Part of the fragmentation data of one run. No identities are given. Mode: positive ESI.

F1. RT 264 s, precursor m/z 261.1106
# Very strong (>50%)
261.1132
# Medium (5-20%)
118.9393, 158.9752, 160.9087, 183.0796, 184.1770, 203.0798, 203.0952, 220.0282, 220.1050, 225.9862, 236.9799, 259.0525, 259.1443

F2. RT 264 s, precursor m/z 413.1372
# Very strong (>50%)
142.9390
# Medium (5-20%)
123.0809, 145.0670, 148.1215, 160.9517, 167.0362, 180.9832, 195.0993, 217.0706, 251.0964, 272.2115, 301.1393, 411.2206, 413.1421

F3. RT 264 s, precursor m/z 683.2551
# Very strong (>50%)
333.1479
# Strong (20-50%)
188.0719, 190.0854, 315.0979, 316.1011, 317.1184, 443.1572, 461.1573, 529.1957, 547.2194, 629.2267, 630.2158, 647.2452, 683.2569

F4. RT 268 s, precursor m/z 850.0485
# Very strong (>50%)
807.9956
# Medium (5-20%)
195.0299, 246.9234, 353.0249, 410.0530, 433.0583, 453.0231, 463.1973, 497.1476, 523.9698, 563.9675, 675.9907, 809.0091, 848.2899

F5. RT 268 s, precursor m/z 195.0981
# Very strong (>50%)
83.0244, 130.9581, 136.0451, 139.0324, 139.0821, 140.9497, 154.9712, 155.0294, 161.0987, 172.0605, 188.9926
# Strong (20-50%)
135.0455, 154.9894, 155.9552

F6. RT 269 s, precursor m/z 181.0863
# Very strong (>50%)
181.0884
# Strong (20-50%)
141.9550
# Medium (5-20%)
88.9574, 112.9572, 118.9427, 119.0357, 123.0858, 139.0376, 140.9833, 145.0574, 146.0412, 157.0736, 157.9734, 163.0788

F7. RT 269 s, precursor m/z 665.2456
# Very strong (>50%)
315.1321, 333.1093
# Strong (20-50%)
187.0890, 205.0957, 233.0868, 316.1363, 334.1175, 443.1414, 541.1464
# Medium (5-20%)
82.0360, 291.0999, 505.2045, 555.0538, 632.6721

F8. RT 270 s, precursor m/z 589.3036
# Very strong (>50%)
104.1071, 184.0753, 589.3034
# Strong (20-50%)
185.0783, 271.1109, 297.1265, 464.1715, 465.2347
# Medium (5-20%)
142.9479, 272.1149, 299.1336, 436.2043, 478.0666, 574.3165

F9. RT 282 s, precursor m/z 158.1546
# Very strong (>50%)
158.1565
# Strong (20-50%)
115.9636
# Medium (5-20%)
90.9471, 102.0915, 111.1019, 125.1009, 136.9548, 144.9717
# Weak (<5%)
128.0741

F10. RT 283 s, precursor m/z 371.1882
# Very strong (>50%)
147.1210, 151.1096, 231.1810, 355.2656
# Strong (20-50%)
110.0697, 113.0578, 119.0842, 130.0757, 177.0449, 201.1638, 213.1650, 229.0473, 247.1615, 273.0917

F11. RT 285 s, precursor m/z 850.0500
# Very strong (>50%)
808.0027
# Medium (5-20%)
129.1051, 224.0955, 236.9866, 248.9193, 286.1517, 455.2916, 521.9406, 561.0240, 629.2249, 695.9749, 808.9998, 842.9962, 848.0760

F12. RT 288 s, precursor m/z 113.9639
# Very strong (>50%)
113.9645
# Medium (5-20%)
90.9463, 95.0838, 96.0435, 97.0639

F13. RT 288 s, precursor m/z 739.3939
# Very strong (>50%)
84.0823
# Strong (20-50%)
120.0799, 184.9951, 201.0592, 214.0987, 215.1354, 221.1220, 228.0966, 240.1314, 242.1878, 335.1412, 339.1061, 363.1758, 568.8193

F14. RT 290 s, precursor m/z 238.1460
# Very strong (>50%)
178.1222, 238.1428
# Medium (5-20%)
109.0627, 125.0298, 136.1102, 137.0951, 143.0011, 159.0063, 163.1087, 179.0053, 182.1286, 191.0978, 205.0378

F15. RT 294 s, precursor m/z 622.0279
# Very strong (>50%)
622.0284
# Medium (5-20%)
289.9393, 414.3020, 477.9859, 540.0098
# Weak (<5%)
184.0764, 227.9270, 228.9091, 247.9501, 250.9223, 269.9404, 331.9638, 349.9703, 373.9748

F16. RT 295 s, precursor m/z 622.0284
# Very strong (>50%)
622.0284
# Medium (5-20%)
393.9676, 477.9882, 539.9994
# Weak (<5%)
125.9920, 186.9627, 212.9148, 247.9323, 269.9364, 287.9472, 333.9416, 415.9763, 508.9524, 558.0235

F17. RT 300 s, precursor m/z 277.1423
# Very strong (>50%)
277.1400
# Medium (5-20%)
123.0782, 128.0603, 148.9039, 157.0501, 164.8386, 191.0848, 201.0458, 219.0563, 221.9636, 247.1067, 258.0006
# Weak (<5%)
95.0857, 199.0340

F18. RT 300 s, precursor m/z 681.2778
# Very strong (>50%)
299.1406, 429.1664
# Strong (20-50%)
225.1015
# Medium (5-20%)
221.0698, 224.1086, 227.1177, 271.1469, 272.1536, 285.1210, 299.0745, 300.1437, 317.1140, 430.1646, 551.5319

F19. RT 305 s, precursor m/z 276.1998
# Very strong (>50%)
259.1749
# Strong (20-50%)
181.1625, 276.1978
# Medium (5-20%)
79.0770, 81.0726, 83.0877, 125.0990, 141.0264, 143.1098, 146.9912, 163.1480, 175.0222, 205.1019, 245.0878

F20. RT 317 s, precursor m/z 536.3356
# Very strong (>50%)
104.1072, 184.0749, 536.3414
# Strong (20-50%)
185.0808, 518.3170
# Medium (5-20%)
124.9898, 248.1396, 249.0153, 296.9832, 381.0762, 463.4993, 471.0276, 488.2356, 520.5235

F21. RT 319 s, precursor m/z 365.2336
# Very strong (>50%)
121.1014, 129.0699, 173.1311, 177.0533, 185.0966, 206.9142, 253.1621, 273.0100, 347.2205, 363.2149, 365.2304
# Strong (20-50%)
155.0848, 220.1064, 258.9774

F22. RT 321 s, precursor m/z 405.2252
# Very strong (>50%)
405.2303
# Strong (20-50%)
403.2123
# Medium (5-20%)
81.0700, 162.0255, 197.1253, 228.9878, 229.0483, 268.9852, 300.8666, 319.1605, 329.9496, 347.1434, 352.2320, 386.2122

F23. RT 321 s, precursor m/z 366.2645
# Very strong (>50%)
366.2625
# Strong (20-50%)
81.0669, 85.0283, 137.1419, 208.0439, 249.1410, 364.2186
# Medium (5-20%)
117.0682, 117.0937, 119.0873, 174.9631, 185.0969, 307.1889, 333.2086

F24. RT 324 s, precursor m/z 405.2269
# Very strong (>50%)
405.2244
# Medium (5-20%)
157.1016, 189.0887, 221.0901, 221.1190, 269.1855, 287.2021, 292.0566, 305.2884, 310.0587, 359.2252, 361.2450, 401.7445, 403.2084

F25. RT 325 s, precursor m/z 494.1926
# Very strong (>50%)
476.1877, 494.1938
# Medium (5-20%)
168.0914, 216.0122, 229.0347, 279.1199, 292.1771, 330.1686, 370.1607, 388.1576, 419.2359, 450.2024, 477.1849, 491.2937

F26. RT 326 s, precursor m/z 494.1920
# Very strong (>50%)
494.1944
# Strong (20-50%)
222.1190, 275.0334, 310.1808, 330.1631, 371.1808, 460.2863, 476.1802, 477.1808
# Medium (5-20%)
125.0005, 187.0824, 279.8109, 287.1357, 478.4435

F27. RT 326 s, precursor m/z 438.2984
# Very strong (>50%)
438.3031
# Medium (5-20%)
138.0377, 159.0811, 187.1121, 187.1324, 221.0828, 251.0842, 257.1020, 264.8943, 299.1356, 304.0660, 355.1859, 381.1617, 402.9216

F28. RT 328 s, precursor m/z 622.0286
# Very strong (>50%)
622.0293
# Medium (5-20%)
104.1058, 186.9693, 191.9545, 225.9205, 247.9396, 285.2248, 351.9600, 393.9703, 539.9971
# Weak (<5%)
269.1993, 273.9636, 289.9428, 446.3433

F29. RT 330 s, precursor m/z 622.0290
# Very strong (>50%)
622.0300
# Medium (5-20%)
104.1073, 186.9619, 274.9324, 286.2299, 289.9421, 291.9382, 500.2546, 540.0052, 558.3151
# Weak (<5%)
287.9514, 357.1471, 393.9641, 499.2401

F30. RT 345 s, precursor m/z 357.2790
# Very strong (>50%)
357.2841
# Strong (20-50%)
121.1011, 135.1155, 161.1417
# Medium (5-20%)
81.0713, 107.0862, 163.1494, 222.1595, 240.1812, 263.1990, 285.0226, 323.2056, 333.1546, 355.2614

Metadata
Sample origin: Homo sapiens
MS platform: maXis 4G
Preparation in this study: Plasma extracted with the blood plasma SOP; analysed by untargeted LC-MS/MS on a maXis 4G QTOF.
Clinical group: healthy
Material: blood plasma
Study: Nobel twin study blood plasma
